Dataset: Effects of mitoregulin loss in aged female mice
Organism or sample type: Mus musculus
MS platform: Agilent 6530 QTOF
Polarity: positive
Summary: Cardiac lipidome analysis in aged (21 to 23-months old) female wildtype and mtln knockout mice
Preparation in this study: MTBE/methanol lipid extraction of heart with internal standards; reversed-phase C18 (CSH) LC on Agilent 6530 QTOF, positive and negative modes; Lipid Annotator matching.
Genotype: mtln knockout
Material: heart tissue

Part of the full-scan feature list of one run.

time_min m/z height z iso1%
7.33 808.589 1.4e6 1 53
7.33 752.608 1.1e5 - -
7.33 743.606 3.0e4 1 49
7.34 766.574 1.1e6 1 50
7.34 716.527 1.4e5 1 41
7.34 1514.079 4.1e4 1 94
7.34 1501.133 4.1e4 1 92
7.34 1556.105 3.1e4 1 92
7.35 1532.106 2.8e4 1 92
7.36 748.531 4.2e6 1 49
7.36 1496.052 3.2e5 1 97
7.36 746.572 1.4e5 1 43
7.38 770.515 4.1e4 1 46
7.38 1540.102 2.6e4 1 94
7.40 1526.064 2.9e4 1 89
7.41 778.541 2.8e5 1 46
7.42 796.588 5.6e5 1 49
7.42 1522.067 9.3e4 1 99
7.43 811.605 1.2e5 1 25
7.46 774.548 2.0e6 1 51
7.46 822.603 1.3e5 1 48
7.46 1548.085 7.8e4 1 102
7.49 768.592 3.0e5 1 44
7.51 102.128 1.1e6 1 7
7.51 742.576 4.4e5 1 45
7.51 116.143 2.6e5 1 8
7.51 118.122 4.6e4 1 7
7.51 130.159 3.0e4 1 10
7.52 794.608 4.2e5 1 48
7.52 772.588 2.6e5 1 44
7.52 804.590 1.2e5 1 49
7.52 1194.818 7.4e4 1 80
7.54 856.585 1.0e5 1 53
7.55 1608.143 3.9e4 1 100
7.60 834.606 2.2e7 1 59
7.60 1668.198 1.6e6 1 109
7.60 836.836 2.2e5 - -
7.60 836.979 9.3e4 - -
7.61 1558.120 3.5e4 1 100
7.62 1565.199 3.0e4 1 106
7.64 724.530 1.8e5 1 42
7.65 731.609 5.8e5 1 43
7.66 860.618 8.5e4 1 54
7.66 1584.136 3.8e4 1 98
7.67 1568.167 3.3e5 1 99
7.68 734.573 4.5e6 1 45
7.68 750.546 3.0e5 1 46
7.68 1468.133 5.2e4 1 85
7.71 770.606 3.2e4 1 48
7.73 1594.181 1.9e5 1 104
7.73 1494.148 1.1e5 1 92
7.74 102.128 4.5e5 1 8
7.74 776.560 7.0e4 1 47
7.75 116.143 1.1e5 1 8
7.75 782.570 8.8e4 - -
7.77 760.588 1.1e7 1 48
7.77 760.804 6.4e5 1 47
7.77 1520.167 3.7e5 1 95
7.77 757.624 2.8e5 1 49
7.77 700.528 7.1e4 1 42
7.77 764.588 4.6e4 - -
7.77 762.937 3.1e4 - -
7.80 1570.179 2.1e5 1 100
7.80 1552.132 1.6e5 1 99
7.84 814.597 4.9e4 - -
7.85 810.603 9.0e6 1 52
7.85 1602.147 3.5e5 1 101
7.85 811.823 2.8e5 - -
7.85 1620.193 2.0e5 1 105
7.85 812.962 3.1e4 - -
7.86 792.556 7.5e6 1 52
7.86 1584.101 7.3e5 1 102
7.86 792.772 4.4e5 1 53
7.88 1646.205 6.8e4 1 100
7.90 1628.160 6.5e4 1 98
7.91 836.618 2.3e6 1 53
7.91 1000.563 3.3e4 1 77
7.93 832.583 2.6e4 1 50
7.94 750.545 5.3e4 1 46
7.96 1597.197 6.2e4 1 52
7.96 1578.149 5.9e4 1 99
7.96 733.621 2.9e4 - -
7.98 818.608 4.8e5 1 52
7.99 786.604 6.6e6 1 50
7.99 786.818 4.1e5 - -
7.99 1572.196 1.3e5 1 96
7.99 788.826 4.5e4 - -
7.99 790.603 3.5e4 - -
8.00 808.585 1.1e5 1 47
8.03 719.546 3.3e4 1 25
8.05 848.620 9.4e5 1 57
8.05 1554.145 4.7e4 1 95
8.09 768.557 3.1e6 1 48
8.09 1536.102 2.0e5 1 96
8.09 771.578 7.8e4 - -
8.10 745.621 3.3e5 1 44
8.10 790.552 5.8e4 1 46
8.10 1562.114 3.3e4 1 84
8.11 794.573 2.9e5 1 47
8.11 718.573 1.7e5 1 41
8.12 820.622 2.1e5 1 50
8.12 748.588 1.3e5 1 40
8.12 796.600 5.1e4 - -
8.15 102.128 1.0e6 1 8
8.15 862.634 1.3e5 1 53
8.15 130.158 2.8e4 1 11
8.16 116.143 2.5e5 1 8
8.16 118.122 4.0e4 1 8
8.17 537.536 9.0e4 1 36
8.17 638.656 4.4e4 1 42
8.17 624.641 4.2e4 1 45
8.17 858.598 3.1e4 1 51
8.18 836.619 1.3e6 1 56
8.18 744.583 6.1e5 - -
8.18 774.602 2.1e5 1 46
8.19 812.618 5.5e5 1 50
8.20 720.591 9.8e4 1 42
8.20 771.635 8.0e4 - -
8.20 1199.981 5.2e4 1 84
8.24 680.483 4.2e6 1 48
8.24 1342.929 3.9e6 1 95
8.24 663.456 3.0e6 1 47
8.24 1325.900 1.5e5 1 97
8.24 1439.005 1.2e5 1 95
8.24 1347.902 5.2e4 - -
8.25 764.577 3.8e6 1 54
8.25 750.561 3.8e6 1 53
8.25 776.562 2.0e6 1 50
8.25 778.581 4.5e5 1 33
8.25 736.545 1.8e5 1 47
8.25 1552.111 8.3e4 1 102
8.25 1348.889 3.3e4 1 44
8.26 1413.005 6.5e4 1 101
8.28 802.577 4.2e4 1 51
8.28 634.541 3.8e4 1 42
8.29 806.571 1.3e5 1 49
8.30 824.618 1.5e5 1 49
8.31 746.606 1.8e5 1 42
8.31 798.547 2.6e4 1 46
8.32 708.511 3.2e4 1 45
8.32 850.632 3.1e4 1 54
8.35 685.437 6.3e4 1 45
8.41 796.607 5.3e4 1 44
8.43 794.573 2.4e5 1 47
8.43 800.616 9.7e4 1 48
8.44 658.541 6.4e4 1 44
8.47 838.634 3.4e5 1 51
8.47 702.544 3.5e4 1 45
8.48 862.634 2.1e5 1 53
8.50 752.562 2.7e5 1 44
8.51 772.621 4.2e4 1 47
8.52 759.641 1.6e6 1 48
8.52 778.577 1.4e5 1 49
8.52 781.619 9.0e4 - -
8.52 782.607 5.3e4 - -
8.54 729.426 1.3e5 1 61
8.56 762.605 1.2e6 1 48
8.56 784.585 4.7e4 - -
8.63 741.555 3.5e4 1 48
8.64 788.620 4.9e6 1 50
8.64 811.666 3.5e5 1 50
8.64 1576.227 9.3e4 1 100
8.65 728.560 8.4e4 1 45
8.67 785.656 3.8e5 1 51
8.68 810.601 1.7e5 - -
8.69 796.588 3.3e4 1 53
8.76 814.634 2.2e5 1 49
8.89 615.498 8.0e4 1 39
8.89 610.541 6.2e4 1 38
8.89 746.572 5.5e4 1 45
8.96 636.557 9.9e4 1 42
8.96 641.513 9.0e4 1 42
8.96 657.486 2.8e4 1 43
8.97 773.655 2.9e5 1 47
8.97 795.636 5.0e4 1 50
9.08 802.634 4.9e4 1 49
9.10 804.594 1.5e5 1 48
9.10 799.671 9.8e4 1 51
9.13 565.569 3.1e5 1 38
9.13 652.674 2.4e5 1 44
9.13 666.690 2.4e5 1 44
9.13 568.569 4.1e4 1 36
9.13 590.550 2.8e4 1 40
9.14 587.550 3.2e4 1 45
9.31 691.527 5.3e4 1 43
9.32 686.572 2.9e4 1 48
9.35 835.666 1.2e5 1 49
9.37 780.592 2.6e4 1 50
9.38 813.688 9.6e5 1 53
9.40 787.672 1.5e6 1 51
9.40 548.505 6.2e4 1 36
9.41 790.649 9.1e4 - -
9.41 791.640 3.7e4 - -
9.44 809.653 1.7e5 1 50
9.44 816.653 9.1e4 1 48
9.53 1212.723 3.5e4 1 95
9.53 1142.645 2.8e4 1 90
9.56 617.513 3.5e4 1 39
9.57 612.558 3.6e4 1 37
9.58 662.574 2.1e5 1 44
